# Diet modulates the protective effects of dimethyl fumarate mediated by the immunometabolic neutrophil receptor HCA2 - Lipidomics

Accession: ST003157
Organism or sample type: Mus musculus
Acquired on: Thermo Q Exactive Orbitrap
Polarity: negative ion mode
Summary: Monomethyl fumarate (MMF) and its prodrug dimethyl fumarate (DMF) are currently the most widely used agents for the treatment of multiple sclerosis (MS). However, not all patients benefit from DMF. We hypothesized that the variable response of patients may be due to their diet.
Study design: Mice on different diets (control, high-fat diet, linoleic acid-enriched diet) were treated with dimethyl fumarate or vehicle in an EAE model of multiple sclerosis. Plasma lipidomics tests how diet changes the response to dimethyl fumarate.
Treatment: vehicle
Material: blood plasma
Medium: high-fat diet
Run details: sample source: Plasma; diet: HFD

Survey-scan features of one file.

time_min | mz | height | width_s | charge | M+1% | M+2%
14.01 | 1322.475 | 4.9e4 | 13 | 1 | 64 | -
14.01 | 724.532 | 4.9e4 | 17 | - | - | -
14.06 | 1500.920 | 4.0e5 | 13 | 1 | 78 | 38
14.06 | 820.612 | 2.4e5 | 20 | 1 | 49 | 19
14.06 | 1118.518 | 1.6e5 | 11 | 1 | 50 | -
14.06 | 864.617 | 1.4e5 | 17 | 1 | 58 | -
14.06 | 771.578 | 1.2e5 | 16 | - | - | -
14.06 | 1186.506 | 1.0e5 | 11 | 1 | 54 | -
14.06 | 917.660 | 9.9e4 | 18 | - | - | -
14.06 | 873.677 | 7.7e4 | 16 | 1 | 66 | -
14.06 | 1254.491 | 7.2e4 | 13 | 1 | 60 | -
14.06 | 740.564 | 7.0e4 | 13 | 1 | 43 | -
14.06 | 1053.639 | 4.4e4 | 13 | 1 | 94 | -
14.06 | 838.562 | 4.1e4 | 10 | 1 | 49 | -
14.06 | 1390.460 | 3.9e4 | 9 | - | - | -
14.06 | 836.540 | 3.9e4 | 11 | - | - | -
14.09 | 862.668 | 6.8e5 | 12 | 1 | 52 | 15
14.09 | 868.648 | 5.0e5 | 20 | 1 | 54 | 17
14.09 | 766.580 | 2.3e5 | 12 | 1 | 51 | -
14.09 | 930.656 | 2.1e5 | 12 | 1 | 53 | 14
14.09 | 852.637 | 1.8e5 | 11 | 1 | 54 | 48
14.09 | 752.564 | 9.1e4 | 16 | 1 | 56 | -
14.09 | 998.645 | 8.5e4 | 9 | - | - | -
14.09 | 1265.815 | 6.8e4 | 12 | 1 | 78 | -
14.09 | 1004.624 | 5.5e4 | 21 | 1 | 59 | -
14.09 | 834.568 | 4.4e4 | 12 | - | - | -
14.14 | 953.625 | 2.4e5 | 19 | 1 | 58 | 18
14.14 | 936.636 | 8.4e4 | 20 | 1 | 55 | -
14.14 | 1293.565 | 6.2e4 | 19 | 1 | 53 | -
14.14 | 1361.553 | 5.5e4 | 20 | 1 | 58 | -
14.17 | 885.639 | 4.3e5 | 21 | 1 | 46 | 12
14.17 | 757.626 | 2.9e5 | 19 | 1 | 46 | 12
14.17 | 1021.613 | 2.0e5 | 19 | 1 | 48 | 14
14.17 | 1089.601 | 1.5e5 | 19 | 1 | 59 | 16
14.17 | 1157.589 | 1.1e5 | 19 | 1 | 58 | 19
14.17 | 662.613 | 1.1e5 | 13 | 1 | 47 | -
14.17 | 1050.591 | 9.4e4 | 20 | - | - | -
14.17 | 708.619 | 8.9e4 | 13 | 1 | 46 | -
14.17 | 1225.575 | 8.1e4 | 21 | 1 | 51 | -
14.17 | 1186.566 | 5.7e4 | 18 | 1 | 58 | -
14.17 | 808.627 | 4.3e4 | 28 | - | - | -
14.17 | 1016.547 | 4.0e4 | 9 | - | - | -
14.17 | 1429.543 | 3.9e4 | 16 | 1 | 63 | -
14.21 | 812.586 | 3.6e5 | 14 | 1 | 52 | -
14.21 | 884.644 | 3.3e5 | 26 | - | - | -
14.21 | 870.568 | 3.1e5 | 11 | 1 | 55 | -
14.21 | 908.645 | 2.2e5 | 23 | 1 | 59 | -
14.21 | 829.602 | 1.9e5 | 12 | - | - | -
14.21 | 914.616 | 1.8e5 | 20 | 1 | 46 | 15
14.21 | 1006.543 | 1.5e5 | 11 | 1 | 58 | -
14.21 | 982.603 | 1.2e5 | 20 | 1 | 53 | 16
14.21 | 1074.530 | 1.2e5 | 11 | 1 | 60 | -
14.21 | 1142.518 | 8.2e4 | 14 | 1 | 58 | 30
14.21 | 880.573 | 7.7e4 | 14 | 1 | 48 | -
14.21 | 869.683 | 7.1e4 | 14 | 1 | 81 | -
14.21 | 1210.505 | 6.4e4 | 11 | 1 | 56 | 35
14.21 | 952.632 | 6.2e4 | 18 | - | - | -
14.21 | 1278.490 | 4.3e4 | 11 | 1 | 67 | -
14.21 | 948.561 | 4.1e4 | 9 | 1 | 39 | -
14.21 | 1261.782 | 3.9e4 | 9 | 1 | 70 | -
14.24 | 938.556 | 1.8e5 | 14 | 1 | 57 | 24
14.24 | 1193.795 | 1.7e5 | 14 | 1 | 64 | 30
14.24 | 786.606 | 1.0e5 | 23 | 1 | 40 | -
14.24 | 1147.788 | 8.8e4 | 11 | 1 | 68 | 30
14.24 | 976.634 | 5.8e4 | 18 | - | - | -
14.24 | 1254.554 | 4.5e4 | 18 | 1 | 61 | -
14.27 | 892.648 | 3.2e5 | 24 | 1 | 61 | -
14.27 | 906.589 | 2.9e5 | 14 | 1 | 55 | 16
14.27 | 1042.565 | 1.3e5 | 11 | 1 | 61 | 22
14.27 | 1118.578 | 7.2e4 | 18 | 1 | 53 | -
14.27 | 1178.541 | 7.2e4 | 11 | 1 | 59 | -
14.27 | 960.636 | 6.4e4 | 21 | 1 | 51 | -
14.27 | 1246.528 | 5.4e4 | 14 | 1 | 65 | -
14.27 | 1051.595 | 4.6e4 | 25 | 1 | 32 | -
14.29 | 840.661 | 5.0e5 | 14 | 1 | 54 | 14
14.29 | 910.659 | 4.4e5 | 19 | - | - | -
14.29 | 794.656 | 2.4e5 | 14 | 1 | 51 | 13
14.29 | 974.577 | 1.7e5 | 14 | 1 | 55 | 21
14.29 | 1110.553 | 9.2e4 | 14 | 1 | 56 | -
14.29 | 978.647 | 9.0e4 | 16 | - | - | -
14.29 | 830.634 | 8.1e4 | 7 | - | - | -
14.29 | 748.533 | 6.0e4 | 11 | 1 | 51 | -
14.29 | 966.701 | 5.7e4 | 11 | 1 | 70 | -
14.29 | 1046.635 | 5.4e4 | 19 | - | - | -
14.29 | 1314.514 | 4.6e4 | 11 | 1 | 45 | -
14.29 | 1028.625 | 4.4e4 | 14 | 1 | 67 | -
14.29 | 1114.623 | 3.9e4 | 14 | - | - | -
14.33 | 826.682 | 4.8e5 | 15 | 1 | 56 | 14
14.33 | 940.676 | 1.6e5 | 15 | 1 | 52 | 17
14.33 | 1008.664 | 5.2e4 | 10 | 1 | 59 | -
14.33 | 854.676 | 4.9e4 | 14 | - | - | -
14.36 | 872.688 | 7.2e5 | 15 | 1 | 55 | 17
14.36 | 1225.820 | 1.6e5 | 13 | 1 | 81 | 29
14.36 | 744.558 | 1.5e5 | 9 | - | - | -
14.36 | 1179.816 | 1.0e5 | 13 | 1 | 85 | 28
14.36 | 881.615 | 8.8e4 | 12 | - | - | -
14.36 | 889.678 | 8.4e4 | 10 | - | - | -
14.36 | 716.527 | 6.3e4 | 16 | - | - | -
14.36 | 1293.807 | 5.2e4 | 10 | 1 | 74 | -
14.36 | 923.586 | 4.6e4 | 32 | - | - | -
14.36 | 878.597 | 4.6e4 | 13 | - | - | -
14.40 | 828.578 | 6.9e4 | 29 | 1 | 39 | -
14.44 | 848.582 | 7.4e5 | 14 | 1 | 60 | 13
14.44 | 866.632 | 4.8e5 | 19 | 1 | 59 | -
14.44 | 588.900 | 4.3e5 | 24 | 1 | 8 | -
14.44 | 916.571 | 4.1e5 | 14 | 1 | 51 | 14
14.44 | 984.558 | 3.6e5 | 11 | 1 | 52 | 14
14.44 | 520.912 | 3.1e5 | 44 | 1 | 10 | -
14.44 | 1052.546 | 2.7e5 | 11 | 1 | 57 | 18
14.44 | 656.888 | 2.5e5 | 43 | 1 | 11 | -
14.44 | 665.367 | 2.4e5 | 16 | 1 | 51 | 40
14.44 | 702.547 | 2.1e5 | 14 | 1 | 49 | -
14.44 | 1120.533 | 2.0e5 | 11 | 1 | 68 | -
14.44 | 724.876 | 2.0e5 | 27 | 1 | 16 | -
14.44 | 1188.521 | 1.8e5 | 11 | 1 | 57 | -
14.44 | 602.916 | 1.7e5 | 24 | 1 | 15 | -
14.44 | 742.579 | 1.4e5 | 14 | 1 | 45 | -
14.44 | 1256.506 | 1.4e5 | 11 | 1 | 67 | -
14.44 | 452.924 | 1.3e5 | 29 | - | - | -
14.44 | 534.928 | 1.2e5 | 43 | - | - | -
14.44 | 792.864 | 1.2e5 | 29 | - | - | -
14.44 | 670.904 | 1.1e5 | 40 | - | - | -
14.44 | 738.891 | 1.1e5 | 16 | - | - | -
14.44 | 316.948 | 1.0e5 | 24 | - | - | -
14.44 | 1324.493 | 9.3e4 | 11 | - | - | -
14.44 | 378.154 | 9.0e4 | 19 | 1 | 27 | -
14.44 | 311.203 | 8.9e4 | 16 | - | - | -
14.44 | 934.620 | 8.8e4 | 16 | 1 | 37 | -
14.44 | 655.338 | 7.9e4 | 11 | - | - | -
14.44 | 578.871 | 7.4e4 | 49 | - | - | -
14.44 | 806.879 | 7.2e4 | 26 | - | - | -
14.44 | 646.859 | 7.1e4 | 38 | - | - | -
14.44 | 1392.478 | 6.9e4 | 11 | - | - | -
14.44 | 860.851 | 6.9e4 | 24 | - | - | -
14.44 | 714.847 | 5.9e4 | 40 | - | - | -
14.44 | 1460.467 | 5.9e4 | 17 | - | - | -
14.44 | 384.936 | 5.8e4 | 38 | - | - | -
14.44 | 807.616 | 5.6e4 | 13 | - | - | -
14.44 | 466.940 | 5.3e4 | 43 | - | - | -
14.44 | 459.328 | 4.9e4 | 38 | - | - | -
14.44 | 510.883 | 4.9e4 | 77 | - | - | -
14.44 | 928.839 | 4.9e4 | 21 | - | - | -
14.44 | 632.927 | 4.8e4 | 40 | - | - | -
14.44 | 1134.549 | 4.7e4 | 12 | - | - | -
14.44 | 657.335 | 4.6e4 | 11 | - | - | -
14.44 | 874.866 | 4.5e4 | 21 | - | - | -
14.44 | 564.939 | 4.3e4 | 47 | - | - | -
14.44 | 770.535 | 4.2e4 | 11 | - | - | -
14.44 | 782.834 | 4.1e4 | 35 | - | - | -
14.44 | 1066.564 | 4.1e4 | 15 | - | - | -
14.49 | 792.616 | 3.9e5 | 19 | 1 | 56 | 13
14.49 | 754.578 | 2.3e5 | 15 | 1 | 52 | -
14.49 | 675.396 | 2.0e5 | 14 | 1 | 55 | -
14.49 | 742.542 | 1.4e5 | 14 | - | - | -
14.49 | 1387.561 | 1.1e5 | 16 | 1 | 50 | -
14.49 | 680.622 | 9.0e4 | 12 | - | - | -
14.49 | 896.638 | 6.4e4 | 14 | - | - | -
14.49 | 883.632 | 6.3e4 | 19 | - | - | -
14.49 | 1173.571 | 3.9e4 | 19 | - | - | -
14.54 | 814.644 | 7.7e5 | 14 | 1 | 53 | 17
14.54 | 984.710 | 7.5e5 | 12 | 1 | 67 | 23
14.54 | 911.652 | 7.1e5 | 19 | 1 | 52 | 18
14.54 | 836.642 | 5.2e5 | 12 | 1 | 47 | 43
14.54 | 914.659 | 4.6e5 | 12 | 1 | 51 | -
14.54 | 783.640 | 4.6e5 | 19 | 1 | 51 | 12
14.54 | 768.639 | 4.4e5 | 16 | 1 | 54 | 13
14.54 | 979.639 | 4.2e5 | 19 | 1 | 58 | 18
14.54 | 1047.626 | 3.0e5 | 19 | 1 | 54 | 19
14.54 | 1052.698 | 2.4e5 | 12 | 1 | 61 | -
14.54 | 796.551 | 2.3e5 | 17 | 1 | 53 | -
14.54 | 1115.614 | 2.2e5 | 19 | 1 | 65 | 21
14.54 | 862.600 | 2.0e5 | 17 | 1 | 56 | -
14.54 | 1183.601 | 1.8e5 | 19 | 1 | 64 | 16
14.54 | 1251.588 | 1.5e5 | 19 | 1 | 71 | 17
14.54 | 1120.685 | 1.2e5 | 12 | 1 | 65 | -
14.54 | 932.526 | 1.2e5 | 17 | 1 | 47 | -
14.54 | 982.646 | 1.1e5 | 11 | - | - | -
14.54 | 1319.575 | 1.1e5 | 19 | 1 | 66 | -
14.54 | 1188.672 | 1.1e5 | 12 | 1 | 82 | -
14.54 | 864.661 | 1.1e5 | 23 | 1 | 31 | -
14.54 | 1256.659 | 9.2e4 | 9 | - | - | -
14.54 | 656.513 | 9.0e4 | 14 | 1 | 43 | -
14.54 | 1470.907 | 8.6e4 | 19 | 1 | 75 | -
14.54 | 1000.515 | 8.2e4 | 17 | - | - | -
14.54 | 1074.678 | 7.9e4 | 9 | - | - | -
14.54 | 831.635 | 6.2e4 | 20 | - | - | -
14.54 | 1068.501 | 5.9e4 | 14 | - | - | -
14.54 | 1455.552 | 5.8e4 | 16 | 1 | 61 | -
14.54 | 1508.923 | 5.7e4 | 11 | - | - | -
14.54 | 822.567 | 5.5e4 | 12 | - | - | -
14.54 | 1007.699 | 4.4e4 | 11 | - | - | -
14.54 | 1523.536 | 4.1e4 | 14 | - | - | -
14.54 | 1048.761 | 4.0e4 | 19 | 1 | 72 | -
14.60 | 864.538 | 1.2e5 | 17 | 1 | 51 | -
14.60 | 807.603 | 9.7e4 | 11 | - | - | -
14.65 | 814.600 | 6.4e5 | 17 | 1 | 51 | -
14.65 | 894.662 | 5.9e5 | 22 | 1 | 53 | 15
14.65 | 872.582 | 5.5e5 | 17 | 1 | 53 | -
14.65 | 940.570 | 2.9e5 | 17 | 1 | 62 | 21
14.65 | 1008.558 | 2.4e5 | 17 | 1 | 57 | 17
